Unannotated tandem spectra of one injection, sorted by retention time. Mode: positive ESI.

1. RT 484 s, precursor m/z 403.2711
<pre>
93.0737; 10%
129.0726; 12%
137.0981; 9%
149.0285; 10%
169.0855; 10%
184.0769; 9%
192.1175; 10%
197.1343; 9%
273.1567; 10%
275.1992; 10%
281.1739; 10%
298.9322; 10%
313.1816; 9%
331.2633; 18%
348.2574; 9%
363.2875; 27%
364.2991; 13%
365.2885; 11%
369.2359; 9%
385.2748; 100%
386.2739; 11%
387.2810; 21%
</pre>

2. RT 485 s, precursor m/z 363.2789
<pre>
105.0687; 14%
109.1022; 18%
111.0812; 10%
119.0850; 17%
121.1019; 9%
123.0816; 100%
131.0827; 11%
133.1039; 12%
135.0809; 10%
137.0952; 13%
137.1332; 9%
145.1013; 8%
165.1257; 9%
167.1420; 13%
179.1437; 76%
180.1461; 9%
275.2020; 7%
287.2422; 9%
307.2300; 41%
308.2262; 12%
321.2459; 10%
331.2605; 10%
</pre>

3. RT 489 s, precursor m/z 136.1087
<pre>
90.8977; 3%
91.0533; 9%
105.0563; 9%
106.0616; 20%
118.0644; 14%
120.0806; 31%
121.0887; 100%
122.0957; 11%
134.0958; 18%
</pre>

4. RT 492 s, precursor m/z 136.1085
<pre>
94.0667; 11%
106.0660; 29%
107.0717; 13%
115.0498; 7%
118.0642; 4%
119.0732; 15%
120.0831; 52%
121.0366; 10%
121.0882; 100%
121.8569; 9%
122.0928; 23%
124.0748; 15%
129.0404; 4%
134.0935; 14%
136.1124; 32%
</pre>

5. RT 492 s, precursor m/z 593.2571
<pre>
97.1000; 49%
123.0439; 50%
194.9351; 44%
205.0864; 41%
231.1362; 49%
234.1261; 69%
235.1259; 41%
277.1394; 66%
300.1503; 57%
301.1441; 100%
310.3131; 58%
368.1797; 56%
384.2718; 44%
392.2045; 52%
530.3698; 47%
533.2014; 47%
533.2537; 43%
534.2634; 57%
543.2433; 42%
561.2389; 50%
570.0900; 51%
591.4023; 43%
</pre>

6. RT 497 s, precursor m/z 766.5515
<pre>
131.0879; 7%
153.0885; 7%
184.0752; 100%
185.0755; 6%
186.0803; 12%
195.1494; 5%
226.9651; 6%
252.8836; 6%
288.9247; 5%
289.9302; 9%
294.0655; 6%
294.9466; 6%
349.1857; 6%
382.4333; 7%
430.2520; 7%
430.8591; 6%
445.8504; 7%
453.1837; 6%
464.3688; 6%
471.3432; 5%
499.1688; 6%
502.9777; 6%
</pre>

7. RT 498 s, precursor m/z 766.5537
<pre>
158.9578; 9%
184.0743; 100%
184.1148; 9%
185.0754; 16%
226.9460; 9%
302.2205; 11%
342.8786; 9%
401.3474; 8%
420.9008; 9%
425.1455; 8%
429.2423; 10%
437.1862; 11%
493.8398; 10%
519.1390; 10%
545.8323; 10%
548.1922; 9%
569.4369; 11%
600.1144; 12%
609.8505; 12%
631.1867; 14%
637.7636; 10%
651.2584; 9%
</pre>

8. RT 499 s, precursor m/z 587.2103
<pre>
158.9657; 58%
197.0761; 33%
285.1328; 37%
326.9641; 38%
364.1187; 42%
432.1798; 33%
437.1963; 37%
475.3148; 40%
481.1990; 34%
482.1949; 33%
483.2321; 35%
484.2283; 39%
511.2265; 72%
512.2104; 67%
527.2061; 64%
527.3798; 34%
528.6511; 37%
529.4064; 41%
543.2468; 100%
544.2406; 57%
559.2639; 35%
585.2970; 38%
</pre>

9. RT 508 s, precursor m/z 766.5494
<pre>
98.9840; 3%
153.0613; 2%
158.9648; 3%
171.2137; 2%
175.1473; 3%
184.0743; 100%
185.0764; 16%
186.0853; 3%
243.9348; 3%
308.9126; 3%
327.2251; 3%
357.2681; 2%
362.9405; 2%
409.2992; 3%
424.1598; 4%
424.8979; 3%
481.2139; 2%
483.3686; 3%
505.0996; 4%
544.7662; 3%
610.3154; 3%
649.0691; 3%
</pre>

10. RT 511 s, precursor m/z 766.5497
<pre>
98.9862; 2%
104.1054; 2%
181.0731; 3%
184.0746; 100%
185.0794; 11%
200.9481; 3%
226.9591; 2%
259.1186; 3%
366.1407; 3%
381.2967; 4%
382.2974; 3%
406.3302; 3%
407.2791; 10%
407.3139; 4%
408.2807; 5%
408.3154; 4%
410.2752; 3%
410.3177; 4%
419.2159; 3%
424.8292; 3%
486.3014; 2%
501.1681; 3%
</pre>

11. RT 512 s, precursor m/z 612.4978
<pre>
113.1012; 41%
165.1289; 44%
171.0607; 46%
195.1772; 42%
197.0791; 40%
200.9473; 43%
240.2478; 36%
253.1407; 45%
256.1641; 35%
297.2084; 100%
298.2048; 43%
298.2378; 39%
314.1299; 38%
382.8081; 41%
393.1449; 38%
463.3329; 37%
466.8609; 36%
494.4063; 34%
534.9239; 39%
592.4316; 44%
597.3536; 43%
610.5106; 37%
</pre>

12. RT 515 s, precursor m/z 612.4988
<pre>
98.9863; 54%
112.1254; 48%
131.0837; 49%
135.1152; 53%
158.9628; 53%
161.0927; 43%
163.0715; 46%
199.1458; 58%
221.2219; 67%
222.0189; 43%
243.1189; 47%
245.9353; 45%
252.1316; 48%
257.1109; 50%
264.9335; 54%
269.1679; 43%
286.1380; 62%
297.2088; 100%
305.1336; 51%
329.2201; 59%
349.2685; 47%
365.2886; 60%
</pre>

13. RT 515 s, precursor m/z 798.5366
<pre>
169.1115; 11%
184.0753; 100%
185.0834; 18%
226.9597; 8%
239.1786; 10%
243.1716; 8%
283.1631; 8%
293.1319; 11%
294.9303; 9%
297.1835; 9%
298.0727; 9%
333.2401; 19%
373.2507; 9%
391.0562; 9%
441.3331; 9%
442.2743; 9%
497.4109; 8%
628.8539; 10%
741.3749; 9%
780.5420; 8%
782.2220; 8%
795.4749; 9%
</pre>

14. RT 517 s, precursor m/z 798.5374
<pre>
135.1198; 17%
184.0733; 100%
185.0802; 14%
204.1418; 19%
259.1696; 14%
285.2294; 18%
295.2238; 20%
317.2090; 20%
333.2455; 20%
359.2048; 14%
359.2622; 15%
364.2275; 14%
415.2115; 15%
420.9042; 27%
483.2819; 18%
500.2681; 14%
591.4329; 13%
635.4628; 16%
661.4647; 14%
666.4851; 17%
743.5209; 15%
765.1877; 15%
</pre>

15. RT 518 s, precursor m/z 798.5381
<pre>
107.0831; 8%
123.0792; 7%
124.9987; 9%
184.0736; 100%
185.0783; 18%
205.0750; 7%
210.0870; 8%
226.9504; 9%
243.1334; 8%
318.9438; 9%
332.9194; 8%
333.2460; 8%
414.8618; 7%
435.3396; 9%
441.3103; 11%
471.3285; 8%
472.8841; 8%
488.3470; 7%
553.2385; 8%
620.4385; 14%
681.4819; 8%
780.5477; 8%
</pre>

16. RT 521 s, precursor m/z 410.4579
<pre>
120.9753; 90%
123.0439; 71%
140.9931; 71%
174.9971; 60%
186.2222; 89%
191.0672; 100%
211.1498; 57%
242.2801; 61%
253.1047; 33%
261.1431; 63%
263.1635; 57%
278.1310; 60%
284.3318; 71%
407.3445; 77%
</pre>

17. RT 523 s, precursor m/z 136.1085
<pre>
91.0532; 10%
93.0543; 8%
94.0668; 13%
105.0683; 12%
106.0636; 24%
107.0654; 10%
118.0622; 10%
120.0813; 25%
121.0883; 100%
122.0197; 4%
122.0912; 12%
134.0962; 33%
136.1123; 21%
</pre>

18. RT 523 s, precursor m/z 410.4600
<pre>
107.9665; 100%
179.1417; 55%
184.0710; 50%
184.8901; 53%
190.0070; 45%
207.0979; 59%
216.9207; 62%
222.9057; 62%
240.2717; 53%
241.1084; 51%
242.2872; 80%
249.1565; 76%
256.2078; 76%
304.2573; 80%
347.1617; 78%
357.1667; 66%
366.2352; 36%
371.1647; 49%
373.2188; 69%
385.2404; 59%
391.1927; 66%
408.2974; 57%
</pre>

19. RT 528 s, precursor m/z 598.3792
<pre>
163.0784; 73%
175.0234; 56%
207.9979; 55%
210.0898; 63%
210.1129; 60%
212.9001; 55%
226.9515; 98%
256.9566; 59%
265.1883; 54%
308.8843; 61%
329.2330; 54%
353.2728; 100%
367.9162; 49%
379.9031; 46%
381.3047; 60%
393.2337; 56%
395.9087; 71%
461.9138; 58%
464.8612; 46%
595.3483; 54%
595.8632; 47%
596.3005; 55%
</pre>

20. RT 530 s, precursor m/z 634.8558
<pre>
135.0040; 13%
158.9642; 29%
184.8982; 16%
195.0938; 16%
226.9527; 100%
227.9585; 13%
265.0980; 12%
271.1265; 11%
277.1332; 11%
279.2044; 13%
294.9397; 18%
296.1886; 15%
299.2309; 14%
326.1462; 16%
333.2432; 19%
365.1735; 11%
406.1570; 18%
438.1852; 13%
505.3326; 15%
598.3785; 14%
632.3255; 11%
632.4668; 16%
</pre>

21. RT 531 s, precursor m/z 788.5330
<pre>
158.9645; 20%
226.9509; 28%
310.9020; 21%
310.9301; 15%
311.9176; 19%
313.0497; 15%
362.9190; 19%
378.9143; 23%
379.9106; 18%
380.8926; 14%
381.3161; 16%
440.7874; 17%
447.9064; 21%
472.9107; 26%
504.3028; 16%
606.5148; 17%
703.5657; 17%
729.4833; 100%
730.4919; 37%
733.4590; 15%
762.9954; 15%
786.5486; 15%
</pre>

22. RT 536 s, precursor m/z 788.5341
<pre>
129.9851; 14%
146.9751; 18%
184.0711; 15%
226.9524; 79%
294.9432; 18%
326.8942; 14%
335.1387; 13%
340.1486; 20%
380.9519; 14%
431.1772; 17%
448.9359; 17%
464.8921; 15%
517.8416; 17%
583.5058; 20%
584.5174; 15%
606.4990; 24%
607.4985; 14%
623.8019; 16%
631.7301; 15%
729.4852; 100%
730.4777; 27%
732.5181; 16%
</pre>

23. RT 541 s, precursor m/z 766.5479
<pre>
166.0710; 5%
184.0745; 100%
185.0827; 12%
186.0748; 6%
218.9158; 5%
226.9571; 8%
264.0365; 4%
288.9215; 8%
294.9366; 11%
311.9251; 5%
325.1625; 5%
339.2979; 6%
355.2966; 5%
367.1350; 5%
386.2845; 6%
393.2585; 5%
454.2481; 4%
455.1945; 5%
465.2144; 5%
498.9025; 6%
613.0482; 4%
734.8151; 5%
</pre>

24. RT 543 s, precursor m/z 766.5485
<pre>
158.9659; 6%
183.9092; 4%
184.0744; 100%
185.0759; 15%
186.0763; 3%
187.0723; 5%
199.1481; 3%
226.9540; 11%
234.0900; 4%
294.9362; 4%
354.8988; 4%
362.9245; 4%
377.1974; 4%
417.3024; 3%
430.9146; 4%
446.8891; 4%
464.3089; 4%
482.3723; 4%
525.2089; 5%
566.8171; 3%
600.3227; 3%
727.4747; 3%
</pre>

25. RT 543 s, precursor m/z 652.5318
<pre>
109.0653; 17%
137.0606; 14%
158.9650; 17%
174.9422; 17%
189.1657; 23%
200.9538; 17%
207.1783; 21%
211.1098; 15%
216.9501; 24%
226.9546; 45%
242.9322; 23%
243.9385; 16%
244.9526; 15%
267.2703; 16%
294.8852; 16%
294.9535; 17%
310.9274; 26%
368.2628; 20%
369.2619; 18%
395.2064; 16%
648.8903; 24%
652.5406; 100%
</pre>

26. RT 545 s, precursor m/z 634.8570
<pre>
152.0784; 17%
158.9653; 25%
179.1102; 15%
226.9520; 100%
267.1829; 11%
279.1584; 10%
294.9438; 20%
297.2141; 16%
321.1595; 12%
329.2379; 13%
336.9233; 12%
362.9213; 22%
367.0744; 11%
430.8434; 11%
538.8430; 13%
569.3130; 10%
573.3946; 11%
575.1401; 16%
589.1996; 10%
631.1163; 10%
631.4736; 13%
633.1500; 9%
</pre>

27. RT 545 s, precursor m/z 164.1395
<pre>
105.0708; 13%
107.0713; 11%
108.9846; 12%
118.0670; 11%
120.0818; 24%
121.0964; 21%
123.1020; 11%
134.0975; 80%
134.1226; 13%
135.1053; 100%
136.0099; 4%
136.1168; 14%
138.0881; 4%
148.1147; 35%
149.1214; 63%
164.1434; 18%
</pre>

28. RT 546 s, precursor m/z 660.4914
<pre>
109.1052; 15%
154.0262; 15%
158.9605; 28%
226.9479; 16%
262.2541; 58%
263.2607; 28%
264.2636; 17%
280.2655; 27%
298.9291; 17%
306.2752; 19%
370.7599; 18%
455.2764; 21%
498.1928; 15%
500.4890; 25%
518.3689; 15%
518.4964; 100%
519.4896; 19%
520.5108; 23%
598.4613; 28%
599.4765; 15%
603.4674; 33%
604.4438; 30%
</pre>

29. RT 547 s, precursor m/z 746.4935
<pre>
108.9467; 26%
122.9247; 22%
135.0107; 31%
184.0681; 24%
185.0387; 22%
200.9562; 56%
213.0454; 23%
216.9175; 27%
226.9496; 44%
336.9272; 100%
337.9347; 48%
360.8919; 34%
362.9288; 23%
385.2204; 23%
404.9169; 29%
406.9349; 35%
472.9043; 32%
542.0982; 27%
576.5229; 25%
589.8160; 26%
708.9665; 32%
725.1348; 23%
</pre>

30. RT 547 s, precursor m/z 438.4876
<pre>
69.0287; 22%
109.1025; 68%
151.0390; 100%
158.9596; 51%
179.9202; 32%
186.2269; 72%
242.2838; 56%
252.8863; 64%
261.1817; 60%
270.3167; 58%
315.1204; 56%
327.2285; 72%
327.8335; 60%
329.2476; 65%
348.2635; 58%
357.1437; 55%
371.1681; 35%
371.2141; 55%
436.2204; 36%
</pre>

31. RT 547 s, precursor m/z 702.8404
<pre>
158.9676; 31%
226.9509; 100%
240.1635; 18%
244.9646; 19%
303.1540; 15%
310.9304; 22%
325.1581; 16%
335.3094; 22%
344.2197; 19%
360.2910; 17%
362.9219; 29%
363.3042; 17%
381.2971; 16%
429.2942; 21%
430.8460; 16%
430.9127; 28%
498.9013; 18%
561.8096; 16%
594.8484; 18%
610.7673; 16%
631.1890; 16%
663.1481; 16%
</pre>

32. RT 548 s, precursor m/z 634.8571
<pre>
121.1002; 20%
129.0653; 12%
158.9610; 39%
161.1400; 9%
226.9506; 100%
243.1551; 13%
277.1660; 9%
322.9084; 18%
340.9009; 13%
362.9310; 17%
411.1934; 7%
419.8055; 11%
428.2680; 14%
429.1664; 11%
450.8685; 11%
496.8142; 8%
547.4120; 8%
559.3970; 11%
589.2748; 8%
605.9814; 9%
631.4891; 11%
633.1605; 19%
</pre>

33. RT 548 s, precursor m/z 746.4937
<pre>
135.0083; 20%
158.9625; 22%
200.9520; 51%
226.9507; 35%
268.9438; 21%
269.9671; 20%
270.9854; 21%
272.9214; 22%
325.2082; 20%
336.9257; 100%
362.9552; 22%
363.1599; 21%
385.2319; 22%
389.2343; 20%
404.9129; 68%
469.0757; 22%
472.8071; 20%
472.8850; 41%
566.8110; 20%
604.4584; 21%
657.3998; 22%
693.8553; 26%
</pre>

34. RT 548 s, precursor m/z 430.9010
<pre>
90.9752; 18%
140.9552; 7%
141.9636; 17%
158.9636; 100%
160.9051; 5%
175.1234; 17%
176.9665; 11%
189.0095; 12%
213.1847; 9%
226.9436; 15%
226.9976; 12%
258.1574; 15%
295.2161; 11%
301.2062; 15%
311.2778; 12%
332.8757; 19%
362.1556; 5%
429.3146; 12%
</pre>

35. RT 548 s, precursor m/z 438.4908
<pre>
121.1089; 84%
155.0124; 75%
163.0733; 74%
168.9373; 71%
186.2181; 63%
191.1771; 78%
214.2583; 81%
242.2899; 100%
254.8935; 46%
266.2807; 65%
277.1426; 60%
303.1158; 49%
325.1687; 28%
357.1435; 71%
381.2852; 63%
393.2534; 65%
400.7836; 78%
408.1801; 69%
435.9293; 62%
436.2991; 69%
</pre>

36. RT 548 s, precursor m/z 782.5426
<pre>
104.1075; 8%
128.1376; 9%
158.9621; 10%
174.1503; 9%
184.0732; 100%
190.9103; 7%
200.9463; 8%
226.9532; 9%
239.9906; 8%
306.8833; 7%
441.2181; 6%
482.3534; 6%
535.8191; 7%
577.8997; 6%
590.8069; 7%
604.8157; 8%
764.0297; 7%
764.5562; 17%
766.5677; 7%
768.4589; 8%
778.5786; 10%
780.4882; 8%
</pre>

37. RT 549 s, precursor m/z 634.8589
<pre>
123.0814; 12%
128.0611; 12%
145.0989; 13%
155.0694; 11%
169.0822; 13%
185.1307; 12%
214.1651; 11%
226.9518; 100%
227.9655; 14%
228.9568; 14%
231.9265; 11%
233.1373; 13%
255.2126; 12%
273.1647; 13%
294.9465; 18%
349.2370; 20%
364.9978; 14%
375.2124; 11%
428.2349; 13%
491.3905; 11%
589.2890; 12%
632.5344; 14%
</pre>

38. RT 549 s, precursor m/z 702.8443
<pre>
158.9696; 17%
161.0162; 13%
200.9407; 11%
226.9511; 100%
266.2815; 14%
272.8622; 13%
275.0032; 17%
294.9378; 13%
309.1326; 12%
348.3116; 15%
362.9274; 13%
363.9492; 11%
365.1309; 17%
376.9028; 11%
393.3323; 14%
483.2061; 14%
494.5587; 12%
592.8452; 12%
641.4713; 14%
656.7723; 12%
670.9811; 17%
700.4446; 13%
</pre>

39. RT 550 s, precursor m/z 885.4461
<pre>
200.9568; 11%
211.0983; 13%
216.9269; 12%
216.9474; 16%
226.9523; 22%
242.9230; 14%
290.1169; 16%
295.9526; 13%
336.9286; 13%
465.2488; 12%
559.1819; 12%
583.2935; 22%
585.2975; 17%
599.2996; 12%
687.4714; 12%
703.4628; 13%
817.4836; 100%
818.4886; 37%
819.4897; 49%
820.5135; 17%
824.7004; 13%
871.3317; 12%
</pre>

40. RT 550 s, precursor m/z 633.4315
<pre>
103.0404; 16%
109.0987; 18%
121.1092; 17%
133.1009; 29%
161.1404; 19%
165.1618; 17%
187.1459; 18%
215.1834; 18%
226.9527; 100%
248.1715; 17%
255.1835; 17%
257.1935; 26%
257.2190; 16%
268.2247; 18%
283.2056; 30%
314.1964; 17%
331.2287; 30%
332.2235; 17%
359.2637; 18%
361.2748; 20%
470.3754; 17%
499.4228; 19%
</pre>

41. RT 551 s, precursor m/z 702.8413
<pre>
158.9724; 19%
184.0683; 14%
226.9520; 100%
226.9889; 28%
227.9448; 17%
294.9431; 62%
308.1541; 12%
336.9480; 14%
348.2007; 14%
362.9311; 55%
365.2266; 14%
365.8125; 14%
379.9114; 13%
394.2926; 15%
420.8791; 16%
430.9127; 18%
432.8274; 12%
434.1823; 16%
557.3096; 15%
566.8735; 14%
571.2935; 18%
607.7812; 13%
</pre>

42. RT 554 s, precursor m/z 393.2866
<pre>
93.0354; 16%
149.0238; 100%
150.0292; 20%
169.0443; 15%
207.0644; 12%
219.1166; 19%
221.1125; 8%
251.0837; 18%
266.0070; 22%
281.1726; 8%
281.1942; 17%
282.1676; 16%
282.7047; 7%
391.2571; 16%
</pre>

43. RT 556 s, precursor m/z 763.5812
<pre>
184.0732; 98%
185.0757; 10%
200.9506; 31%
226.9461; 9%
243.9449; 11%
285.9309; 11%
294.9296; 9%
336.9332; 8%
353.9080; 9%
377.2252; 8%
393.2967; 100%
394.3026; 37%
407.1894; 8%
413.2719; 8%
416.8683; 9%
420.8844; 8%
430.9188; 14%
488.8945; 10%
531.8900; 9%
703.6854; 9%
760.8184; 8%
761.6146; 10%
</pre>

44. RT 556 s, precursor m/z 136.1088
<pre>
93.0756; 6%
94.0632; 7%
103.0527; 8%
106.0648; 35%
107.0676; 18%
108.0702; 5%
117.0764; 6%
118.0669; 17%
119.0721; 2%
120.0805; 61%
121.0889; 100%
121.9211; 7%
122.0902; 22%
122.8943; 6%
122.9473; 2%
123.0378; 3%
126.8439; 6%
134.0943; 28%
</pre>

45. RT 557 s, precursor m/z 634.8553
<pre>
134.9997; 12%
158.9672; 24%
184.0688; 14%
213.1624; 15%
224.9463; 13%
226.9516; 100%
228.9668; 11%
253.2007; 13%
263.1376; 13%
265.1440; 17%
285.1826; 11%
294.8607; 14%
302.2273; 12%
333.2440; 17%
361.0862; 13%
362.9211; 17%
368.1735; 13%
389.2988; 11%
402.3367; 13%
433.2883; 15%
503.8228; 13%
576.3866; 18%
</pre>

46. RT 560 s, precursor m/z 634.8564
<pre>
119.0851; 9%
120.9668; 9%
123.0397; 10%
131.0844; 10%
135.1150; 10%
150.1283; 9%
158.9628; 18%
181.0808; 10%
201.1696; 22%
203.1475; 12%
226.9518; 100%
227.9645; 11%
228.9482; 11%
229.1891; 11%
245.9627; 10%
264.1365; 9%
289.1614; 9%
333.2395; 15%
493.3698; 10%
501.4256; 11%
556.5020; 9%
632.3905; 10%
</pre>

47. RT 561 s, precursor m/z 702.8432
<pre>
140.0074; 12%
158.9677; 13%
158.9901; 14%
211.1301; 17%
226.9521; 100%
294.8682; 13%
294.9360; 55%
295.9422; 10%
336.9155; 13%
345.2144; 11%
362.9312; 29%
363.8591; 10%
387.2120; 12%
393.2939; 12%
402.3200; 10%
411.1943; 15%
430.9082; 15%
431.9092; 10%
437.2070; 12%
472.9079; 11%
488.0799; 15%
700.5522; 11%
</pre>

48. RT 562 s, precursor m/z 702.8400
<pre>
158.9634; 9%
197.0808; 9%
200.9556; 11%
226.9201; 10%
226.9532; 100%
234.1203; 8%
243.9474; 8%
266.9514; 12%
294.8714; 12%
294.9389; 24%
296.9665; 8%
304.2296; 8%
307.9377; 10%
315.1915; 10%
329.2083; 9%
362.9267; 21%
390.0679; 8%
446.3295; 9%
472.8989; 9%
483.8941; 9%
556.8589; 8%
583.9158; 14%
</pre>

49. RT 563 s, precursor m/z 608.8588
<pre>
135.0017; 10%
158.9699; 14%
200.9512; 100%
226.9541; 34%
268.9354; 14%
281.1064; 8%
299.0691; 10%
336.9209; 15%
361.8344; 8%
362.9104; 8%
367.0126; 9%
370.2146; 8%
419.1988; 10%
466.8637; 9%
469.3266; 11%
495.7332; 11%
504.4203; 14%
572.8455; 10%
590.3341; 9%
606.0067; 13%
606.3792; 11%
606.4478; 9%
</pre>

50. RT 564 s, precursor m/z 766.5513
<pre>
135.0062; 8%
158.9588; 12%
184.0748; 100%
185.0770; 8%
200.9550; 15%
226.9510; 29%
256.9696; 8%
263.1346; 7%
352.8806; 8%
362.9260; 13%
371.9318; 6%
401.3461; 6%
405.2308; 6%
408.3174; 6%
413.2666; 6%
428.1366; 8%
430.9216; 11%
472.9159; 7%
624.8607; 6%
650.9211; 7%
764.5479; 7%
764.6965; 7%
</pre>

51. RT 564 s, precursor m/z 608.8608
<pre>
133.1121; 21%
158.9648; 14%
200.9530; 100%
215.0925; 14%
221.1235; 12%
226.9527; 24%
242.9288; 11%
243.9380; 12%
249.1439; 11%
270.9756; 16%
336.9307; 19%
366.2008; 16%
378.9010; 11%
379.9229; 11%
393.3052; 17%
404.9224; 10%
471.2987; 11%
490.8222; 11%
535.4053; 12%
553.3326; 11%
576.8962; 12%
605.4165; 23%
</pre>

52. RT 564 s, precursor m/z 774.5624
<pre>
132.9812; 46%
157.1034; 57%
179.1044; 90%
193.0808; 53%
200.9522; 55%
218.0741; 59%
226.9501; 100%
227.9565; 53%
237.1476; 68%
295.9521; 54%
301.9012; 45%
362.9240; 76%
369.8200; 61%
385.2804; 51%
401.2225; 55%
413.2719; 46%
430.9312; 80%
457.2341; 54%
459.1937; 49%
514.9062; 51%
641.4609; 45%
771.5967; 44%
</pre>

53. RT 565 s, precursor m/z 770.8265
<pre>
158.9639; 16%
184.0744; 100%
185.0757; 23%
204.9869; 16%
209.1220; 14%
216.9236; 21%
226.9503; 95%
227.9531; 15%
228.9602; 22%
294.9415; 17%
296.9424; 16%
362.9305; 60%
363.9308; 22%
413.2545; 35%
414.2666; 37%
415.1623; 16%
430.8175; 16%
430.9195; 53%
431.8467; 15%
450.8099; 15%
498.9018; 26%
561.3669; 20%
</pre>

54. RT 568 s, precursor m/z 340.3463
<pre>
144.1349; 87%
165.0903; 100%
209.0792; 68%
233.0683; 78%
313.1989; 52%
337.0034; 25%
338.1662; 38%
</pre>

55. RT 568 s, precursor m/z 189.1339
<pre>
121.0852; 16%
122.0859; 10%
134.0966; 100%
135.0990; 20%
143.0569; 19%
145.0850; 18%
149.1203; 43%
150.1237; 14%
151.1251; 20%
159.0906; 12%
160.1064; 20%
171.0891; 18%
175.1398; 16%
</pre>

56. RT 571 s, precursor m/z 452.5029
<pre>
91.9785; 70%
148.0022; 58%
175.9094; 58%
180.0619; 97%
182.8957; 88%
184.8901; 92%
189.0207; 80%
195.1410; 91%
204.0562; 72%
205.0439; 42%
230.9248; 83%
285.2558; 95%
307.1558; 100%
333.2068; 64%
353.3369; 53%
365.1962; 75%
374.2769; 52%
374.6774; 77%
375.8957; 38%
413.2425; 52%
413.2800; 69%
450.2937; 67%
</pre>

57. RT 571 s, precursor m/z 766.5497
<pre>
158.9623; 14%
184.0746; 100%
185.0751; 7%
187.0776; 5%
200.9518; 8%
226.9491; 20%
227.9585; 6%
295.1824; 7%
330.8750; 5%
357.2419; 8%
362.9218; 5%
383.2080; 7%
393.2992; 6%
413.2587; 7%
430.9126; 7%
430.9401; 6%
514.8883; 5%
536.3868; 6%
556.8789; 5%
590.8515; 5%
608.8858; 7%
684.8378; 6%
</pre>

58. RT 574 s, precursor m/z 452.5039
<pre>
112.8977; 69%
123.0419; 81%
158.9674; 90%
179.0645; 92%
200.9495; 55%
229.0566; 53%
239.1194; 52%
242.2842; 69%
262.1124; 68%
281.3000; 84%
327.0993; 71%
339.1839; 68%
377.2552; 63%
385.1779; 74%
396.2038; 77%
413.2628; 100%
</pre>

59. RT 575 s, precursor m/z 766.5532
<pre>
146.9843; 13%
158.9645; 13%
184.0736; 100%
185.0759; 17%
193.1634; 17%
226.9513; 20%
265.9600; 16%
270.9685; 16%
301.1611; 15%
354.9016; 12%
362.9287; 21%
413.2740; 14%
420.8823; 15%
430.9132; 20%
437.8633; 15%
496.2195; 16%
498.9185; 13%
526.8460; 12%
562.3374; 13%
568.8974; 16%
719.5660; 14%
719.8650; 16%
</pre>

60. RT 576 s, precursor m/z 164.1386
<pre>
94.0628; 12%
95.0711; 8%
104.0486; 13%
105.0518; 13%
106.0674; 20%
109.0505; 15%
118.0555; 10%
119.0740; 15%
120.0781; 36%
121.0923; 12%
124.0725; 8%
134.0089; 14%
134.0963; 95%
135.0268; 12%
135.1041; 100%
136.1073; 19%
145.0701; 11%
147.1027; 10%
148.1120; 22%
149.1198; 18%
150.1234; 11%
164.1403; 29%
</pre>

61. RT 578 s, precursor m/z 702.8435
<pre>
90.9748; 25%
123.0375; 10%
158.9655; 18%
200.9579; 13%
226.9526; 100%
227.9555; 14%
228.9542; 13%
294.9392; 24%
333.1196; 11%
362.9289; 26%
391.8386; 9%
430.8465; 13%
430.9127; 13%
450.8818; 12%
481.8473; 11%
498.9152; 9%
545.0545; 9%
546.3423; 10%
565.4199; 10%
598.8409; 14%
635.4068; 12%
635.5322; 9%
</pre>

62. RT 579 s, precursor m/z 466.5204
<pre>
107.9682; 50%
153.1250; 42%
158.9645; 100%
197.9781; 50%
217.1049; 50%
226.9496; 91%
238.1135; 54%
239.1003; 40%
262.8985; 70%
266.9995; 63%
270.3137; 32%
278.1406; 36%
329.2346; 49%
340.1513; 68%
352.3231; 44%
379.1817; 58%
386.0876; 64%
408.2684; 60%
449.1413; 37%
461.9348; 38%
464.3032; 60%
464.5214; 44%
</pre>

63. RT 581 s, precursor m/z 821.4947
<pre>
107.9663; 37%
158.9620; 36%
200.9530; 63%
226.9518; 100%
242.9222; 42%
243.9438; 41%
336.9233; 47%
365.1385; 49%
430.8982; 37%
493.2848; 37%
498.8920; 38%
506.8536; 41%
507.2614; 37%
519.3051; 40%
543.2939; 41%
564.8322; 50%
594.8238; 39%
751.5334; 62%
760.8314; 37%
763.4918; 47%
763.5440; 61%
818.5790; 37%
</pre>

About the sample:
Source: Acropora yongei
Instrument: maXis
Study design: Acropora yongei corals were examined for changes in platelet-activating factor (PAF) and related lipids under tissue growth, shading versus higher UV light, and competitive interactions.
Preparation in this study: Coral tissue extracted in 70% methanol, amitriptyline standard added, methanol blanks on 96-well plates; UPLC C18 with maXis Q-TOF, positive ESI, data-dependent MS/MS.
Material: coral tissue extract
Method: C18 UPLC, positive ESI, maXis Q-TOF
Extract: 70% methanol
Project: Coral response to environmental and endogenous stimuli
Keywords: coral, bleaching, growth, ontogeny
MassIVE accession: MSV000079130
